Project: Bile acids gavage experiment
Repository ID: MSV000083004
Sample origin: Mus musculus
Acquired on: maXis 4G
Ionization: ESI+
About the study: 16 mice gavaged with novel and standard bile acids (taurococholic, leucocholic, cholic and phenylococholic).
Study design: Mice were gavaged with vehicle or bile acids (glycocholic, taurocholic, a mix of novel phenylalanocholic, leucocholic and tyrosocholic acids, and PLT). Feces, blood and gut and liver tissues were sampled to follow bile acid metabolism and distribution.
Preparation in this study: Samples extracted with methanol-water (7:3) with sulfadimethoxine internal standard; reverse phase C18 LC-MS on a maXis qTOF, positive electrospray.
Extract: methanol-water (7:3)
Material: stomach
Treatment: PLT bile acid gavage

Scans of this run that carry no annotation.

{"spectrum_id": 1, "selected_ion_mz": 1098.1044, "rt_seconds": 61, "masses": [131.0852, 160.0781, 161.0793, 177.1043, 178.1107, 307.0640, 347.0866, 524.1844, 679.7911, 867.0017, 884.2335, 1085.8131], "heights": [2, 100, 12, 96, 7, 3, 2, 2, 2, 3, 2, 2]}

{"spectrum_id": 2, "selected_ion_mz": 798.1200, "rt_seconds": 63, "masses": [152.0629, 160.0437, 160.0773, 161.0770, 177.1051, 338.7621, 506.0103, 569.1177, 571.0366, 603.0941, 610.8805, 622.0255, 761.5097], "heights": [4, 4, 100, 11, 29, 4, 4, 4, 6, 5, 6, 18, 6]}

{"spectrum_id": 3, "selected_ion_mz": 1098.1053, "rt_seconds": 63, "masses": [132.0864, 160.0776, 161.0810, 162.0844, 177.0683, 177.1057, 177.1567, 178.1113, 195.0234, 196.0215, 920.1193, 1021.9697], "heights": [4, 100, 16, 3, 4, 48, 3, 5, 3, 3, 3, 3]}

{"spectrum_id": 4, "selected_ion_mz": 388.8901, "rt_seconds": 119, "masses": [135.0324, 149.0076, 152.0598, 153.0422, 203.0080, 209.0919, 216.9042, 232.9222, 271.2329, 272.1770, 275.8570, 282.8831, 300.8691, 308.9009, 316.8457, 336.9142, 354.8818, 368.8668], "heights": [16, 6, 100, 19, 7, 6, 6, 8, 8, 7, 7, 8, 6, 9, 7, 8, 17, 7]}

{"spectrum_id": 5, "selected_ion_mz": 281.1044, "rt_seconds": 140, "masses": [91.0619, 95.0940, 103.0620, 107.0534, 110.0777, 117.0770, 120.0860, 130.0721, 136.0622, 136.0844, 154.0675, 166.0937, 178.0795, 182.0680, 185.9317, 194.9095, 200.0837, 204.9537], "heights": [19, 4, 34, 6, 5, 5, 100, 12, 8, 8, 9, 5, 5, 5, 5, 5, 6, 5]}

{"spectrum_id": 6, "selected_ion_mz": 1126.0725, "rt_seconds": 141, "masses": [84.8767, 146.0632, 188.0742, 189.0733, 201.0598, 203.0551, 205.1012, 206.1011, 209.1129, 227.0820, 777.8016, 784.5977, 852.4979, 859.6244, 887.4396, 922.0234, 923.0288, 956.5063], "heights": [4, 5, 100, 7, 3, 4, 100, 23, 3, 9, 4, 3, 3, 5, 5, 12, 4, 4]}

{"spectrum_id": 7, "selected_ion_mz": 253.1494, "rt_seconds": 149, "masses": [84.0842, 114.0970, 131.0877, 141.1125, 149.0586, 149.0995, 158.9265, 170.9635, 174.9871, 184.0459, 198.9273, 199.0838, 216.9369, 231.9182, 234.9533, 235.9516, 236.9469, 239.9333], "heights": [7, 6, 6, 6, 5, 6, 5, 6, 19, 5, 21, 6, 13, 6, 100, 6, 7, 7]}

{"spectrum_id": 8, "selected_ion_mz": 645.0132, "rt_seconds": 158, "masses": [161.0450, 187.0815, 241.0767, 258.0609, 281.1002, 325.1187, 360.1543, 364.1937, 365.1901, 367.1501, 413.1647, 458.2071, 475.9959, 512.2393, 530.4146, 561.8414, 642.2423, 645.0150], "heights": [21, 21, 23, 20, 20, 25, 20, 44, 27, 19, 19, 19, 20, 51, 22, 22, 28, 100]}

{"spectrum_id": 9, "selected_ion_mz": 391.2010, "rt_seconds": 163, "masses": [84.0876, 98.1004, 110.0745, 120.0838, 128.1090, 144.0663, 147.0799, 194.1245, 212.1274, 216.1205, 229.1564, 230.1389, 231.1438, 232.1438, 244.1303, 307.1675, 309.1820, 355.1923], "heights": [11, 8, 15, 22, 8, 10, 21, 9, 15, 18, 8, 100, 19, 9, 19, 17, 10, 13]}

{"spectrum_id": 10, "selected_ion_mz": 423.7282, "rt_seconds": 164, "masses": [84.0844, 110.0749, 120.0849, 121.0851, 157.0952, 166.0857, 172.1107, 175.1210, 186.1192, 191.1190, 205.0938, 219.1164, 243.0976, 255.1403, 272.1700, 288.0854, 313.1995, 343.2106], "heights": [21, 10, 100, 16, 9, 10, 10, 29, 12, 17, 11, 9, 13, 21, 11, 11, 11, 21]}

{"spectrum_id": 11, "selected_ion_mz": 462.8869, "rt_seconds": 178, "masses": [110.0736, 120.0824, 129.1081, 136.0809, 141.1021, 156.0775, 169.1031, 199.1065, 217.0822, 235.1037, 255.1453, 263.0973, 278.1234, 284.1219, 296.1321, 418.1784, 423.2340, 433.1866], "heights": [46, 34, 31, 16, 14, 100, 18, 15, 16, 12, 29, 13, 19, 14, 14, 12, 29, 33]}

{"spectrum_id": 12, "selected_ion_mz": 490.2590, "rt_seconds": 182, "masses": [110.0742, 120.0859, 126.0584, 147.0764, 157.1001, 182.0759, 213.1178, 215.1384, 217.1338, 218.1283, 219.1489, 245.1277, 246.1441, 247.1438, 344.1943, 345.1996, 406.2270, 490.2617], "heights": [17, 10, 14, 40, 9, 9, 11, 11, 87, 11, 14, 99, 100, 12, 38, 11, 14, 57]}

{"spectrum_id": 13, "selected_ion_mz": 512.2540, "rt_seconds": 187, "masses": [86.1025, 101.0778, 129.1055, 167.0851, 169.0996, 173.1346, 185.0924, 195.0741, 197.1314, 211.1460, 213.1249, 214.1291, 262.1399, 298.1718, 300.1562, 300.1918, 397.2008, 510.2812], "heights": [10, 14, 33, 11, 10, 10, 15, 12, 10, 19, 100, 11, 14, 13, 16, 10, 10, 25]}

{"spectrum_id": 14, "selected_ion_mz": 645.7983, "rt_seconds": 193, "masses": [129.1097, 147.0796, 169.1375, 185.0911, 218.0871, 227.0674, 242.1522, 245.1133, 314.1000, 372.1880, 458.2258, 518.9865, 557.8146, 577.4977, 611.9466, 634.7744, 639.3281, 644.0107], "heights": [11, 8, 10, 8, 8, 10, 13, 8, 6, 7, 7, 7, 7, 6, 6, 7, 7, 100]}

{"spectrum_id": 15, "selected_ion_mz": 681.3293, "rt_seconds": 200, "masses": [129.1050, 136.0778, 183.1501, 211.1440, 226.1545, 247.1294, 251.1047, 279.0968, 280.1013, 344.1794, 345.1823, 472.2386, 509.7361, 542.2838, 542.7960, 558.2766, 617.3307, 681.3308], "heights": [21, 28, 29, 23, 13, 13, 22, 47, 10, 100, 25, 8, 8, 25, 11, 7, 7, 27]}

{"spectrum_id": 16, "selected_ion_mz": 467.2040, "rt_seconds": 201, "masses": [86.1009, 101.0763, 106.0517, 129.1055, 136.0791, 137.0818, 173.0973, 179.1226, 183.1489, 197.1333, 220.1014, 226.1499, 227.1123, 251.1048, 279.0952, 291.1628, 308.1953, 465.1656], "heights": [13, 10, 15, 26, 100, 18, 18, 10, 22, 10, 16, 10, 15, 14, 10, 13, 29, 12]}

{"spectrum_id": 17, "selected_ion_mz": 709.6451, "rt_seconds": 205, "masses": [84.0485, 84.0837, 86.1020, 106.0549, 129.1051, 130.1086, 141.1058, 157.0986, 211.1397, 212.1016, 213.0864, 226.1161, 227.1130, 229.1574, 240.0980, 240.1381, 244.1297, 313.1831], "heights": [23, 21, 16, 26, 100, 18, 17, 17, 18, 16, 34, 23, 16, 17, 26, 15, 16, 16]}

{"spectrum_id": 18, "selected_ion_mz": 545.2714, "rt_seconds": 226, "masses": [86.1016, 101.0767, 110.0735, 129.1059, 148.0630, 187.1078, 188.1124, 195.1109, 201.1236, 209.0981, 215.1425, 228.1356, 244.1116, 357.1909, 386.1335, 480.4755, 498.2646, 545.2717], "heights": [12, 8, 21, 10, 7, 100, 19, 7, 8, 8, 8, 8, 26, 8, 9, 9, 9, 11]}

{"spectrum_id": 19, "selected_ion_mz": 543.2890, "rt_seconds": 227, "masses": [86.0948, 110.0761, 120.0924, 129.1005, 130.0647, 141.1032, 171.1215, 173.0981, 173.1272, 187.1066, 188.1066, 244.1047, 339.1673, 424.4749, 425.4908, 433.9293, 443.2952, 480.4875], "heights": [8, 12, 10, 20, 40, 9, 8, 9, 9, 100, 9, 35, 11, 19, 8, 9, 8, 8]}

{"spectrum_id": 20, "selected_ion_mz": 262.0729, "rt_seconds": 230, "masses": [84.0511, 86.0105, 102.0428, 128.0569, 128.0752, 138.0965, 170.0826, 171.0862, 174.0580, 182.9153, 204.0619, 205.0727, 210.9245, 231.0906, 234.9599, 236.9459, 253.9740, 254.9568], "heights": [6, 6, 5, 7, 6, 8, 100, 18, 6, 8, 5, 5, 5, 5, 12, 14, 5, 7]}

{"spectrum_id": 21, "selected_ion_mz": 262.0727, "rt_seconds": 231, "masses": [84.0483, 86.0130, 98.0644, 100.9928, 102.0394, 110.0660, 112.0266, 142.0911, 170.0836, 171.0871, 172.0452, 174.8727, 182.9444, 200.9196, 237.9423, 238.9450, 252.9575, 254.9510], "heights": [6, 9, 8, 6, 7, 10, 6, 8, 100, 11, 6, 6, 6, 7, 6, 9, 8, 10]}

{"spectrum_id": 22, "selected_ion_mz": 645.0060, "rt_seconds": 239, "masses": [129.1052, 136.0769, 171.0787, 185.1012, 200.1369, 201.0659, 213.0875, 226.1250, 229.1046, 277.1149, 279.1425, 324.2225, 354.1678, 411.6712, 501.2461, 559.9980, 601.4636, 645.0132], "heights": [44, 51, 49, 59, 50, 37, 44, 38, 45, 42, 39, 52, 40, 45, 42, 44, 38, 100]}

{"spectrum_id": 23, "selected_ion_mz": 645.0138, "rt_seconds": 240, "masses": [129.1049, 158.0796, 160.1039, 187.0681, 213.0894, 215.1374, 216.1050, 227.1533, 233.1713, 243.1109, 258.1448, 272.1663, 287.1071, 291.0674, 392.2340, 501.2277, 513.2752, 635.0529], "heights": [70, 47, 47, 47, 100, 60, 49, 45, 65, 52, 54, 62, 50, 49, 59, 48, 59, 53]}

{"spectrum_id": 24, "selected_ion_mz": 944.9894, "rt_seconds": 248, "masses": [86.1016, 162.0624, 169.1012, 181.0983, 199.0778, 207.0642, 223.1669, 235.1290, 243.1682, 252.1375, 334.0994, 354.1696, 478.2314, 571.6044, 758.9662, 912.1833, 934.6050, 944.9918], "heights": [82, 39, 56, 38, 38, 49, 44, 63, 39, 43, 47, 40, 61, 46, 50, 40, 39, 100]}

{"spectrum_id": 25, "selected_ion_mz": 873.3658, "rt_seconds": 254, "masses": [149.0772, 177.0538, 207.0673, 220.0585, 229.1478, 263.1361, 265.1543, 344.1421, 354.1470, 433.1695, 434.1011, 434.1719, 463.1810, 464.1883, 559.2651, 800.9738, 829.3992, 870.2452], "heights": [7, 12, 11, 8, 7, 9, 11, 7, 7, 69, 7, 34, 100, 27, 7, 8, 7, 8]}

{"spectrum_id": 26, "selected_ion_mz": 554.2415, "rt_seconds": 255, "masses": [86.1022, 104.0589, 110.0759, 137.0537, 145.0618, 148.0060, 166.0633, 177.0508, 185.1574, 297.1616, 300.9620, 484.6960, 518.2203, 524.2346, 536.1762, 536.2344, 537.2332, 554.2443], "heights": [4, 3, 4, 3, 3, 3, 3, 3, 3, 3, 3, 3, 13, 3, 3, 34, 11, 100]}

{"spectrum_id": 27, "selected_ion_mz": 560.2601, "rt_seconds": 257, "masses": [84.0431, 85.0344, 86.1035, 88.0497, 136.0783, 201.0903, 201.1166, 211.1402, 213.0886, 226.1132, 240.0941, 299.1049, 395.2067, 431.1355, 506.2520, 525.2497, 528.2374, 560.2607], "heights": [5, 6, 10, 4, 9, 6, 6, 5, 5, 5, 5, 5, 5, 5, 5, 4, 5, 100]}

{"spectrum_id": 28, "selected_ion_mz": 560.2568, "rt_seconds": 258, "masses": [136.0770, 147.0495, 173.1318, 176.9743, 185.1308, 201.1355, 219.0757, 230.1366, 234.0732, 261.1671, 263.1382, 336.1526, 433.1486, 524.2371, 524.5089, 557.2471, 558.2377, 560.2602], "heights": [10, 5, 5, 4, 7, 4, 4, 4, 4, 5, 5, 4, 4, 4, 4, 4, 9, 100]}

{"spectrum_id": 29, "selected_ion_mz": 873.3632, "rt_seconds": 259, "masses": [136.0774, 177.0565, 190.0480, 207.0667, 354.1716, 433.1100, 433.1689, 434.1738, 435.1785, 463.1793, 464.1809, 465.1857, 614.3341], "heights": [2, 2, 2, 2, 3, 3, 100, 28, 4, 96, 16, 5, 2]}

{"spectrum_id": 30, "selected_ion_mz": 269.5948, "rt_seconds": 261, "masses": [117.0365, 145.0327, 159.0465, 162.0573, 175.0634, 177.0558, 192.0632, 209.0081, 210.0159, 227.0227, 228.0300, 232.0302, 235.0106, 253.0212, 254.0101, 255.0155, 256.0211, 266.0266], "heights": [14, 47, 8, 7, 10, 100, 8, 12, 9, 11, 13, 10, 7, 12, 37, 47, 9, 8]}
